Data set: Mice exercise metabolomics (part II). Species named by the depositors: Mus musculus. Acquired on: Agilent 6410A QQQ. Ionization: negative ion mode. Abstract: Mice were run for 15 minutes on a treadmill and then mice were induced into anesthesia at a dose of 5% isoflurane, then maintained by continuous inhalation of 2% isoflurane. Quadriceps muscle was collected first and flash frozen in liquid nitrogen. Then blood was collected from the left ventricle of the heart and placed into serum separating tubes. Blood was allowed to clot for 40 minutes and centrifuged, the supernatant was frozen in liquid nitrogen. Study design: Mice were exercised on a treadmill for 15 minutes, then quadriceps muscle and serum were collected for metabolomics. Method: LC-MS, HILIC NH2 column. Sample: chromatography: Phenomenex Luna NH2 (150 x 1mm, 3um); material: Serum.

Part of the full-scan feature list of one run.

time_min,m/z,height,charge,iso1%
6.77,317.162,1.7e3,-,-
6.79,264.110,2.0e3,-,-
6.80,199.171,2.7e3,-,-
6.82,391.200,1.8e3,-,-
6.84,331.158,1.7e3,-,-
6.85,182.053,2.7e3,-,-
6.85,343.036,1.7e3,-,-
6.89,80.918,2.0e3,-,-
6.90,241.111,2.0e3,-,-
6.92,463.233,1.7e3,-,-
6.92,509.284,1.7e3,-,-
6.94,115.042,1.6e3,-,-
6.95,171.141,5.5e3,-,-
6.95,249.018,4.5e3,-,-
6.95,508.287,3.1e3,-,-
6.97,292.989,1.7e3,-,-
6.97,403.204,1.7e3,-,-
6.99,176.045,3.8e3,-,-
7.00,125.007,4.5e3,-,-
7.05,373.189,1.7e3,-,-
7.07,333.203,1.7e3,-,-
7.07,333.154,1.6e3,-,-
7.10,449.306,3.6e3,-,-
7.10,293.179,2.1e3,-,-
7.12,125.003,5.0e3,-,-
7.12,321.098,2.6e3,-,-
7.12,391.196,2.1e3,-,-
7.14,227.201,3.7e3,-,-
7.15,171.137,5.5e3,1,13
7.17,78.920,1.8e3,-,-
7.17,373.182,1.8e3,-,-
7.19,140.032,2.3e3,-,-
7.19,345.153,2.1e3,-,-
7.20,269.246,1.8e3,-,-
7.20,392.286,1.8e3,-,-
7.24,293.176,1.7e3,-,-
7.25,176.045,3.8e3,-,-
7.25,208.071,2.6e3,-,-
7.25,347.168,1.7e3,-,-
7.27,347.172,2.1e3,-,-
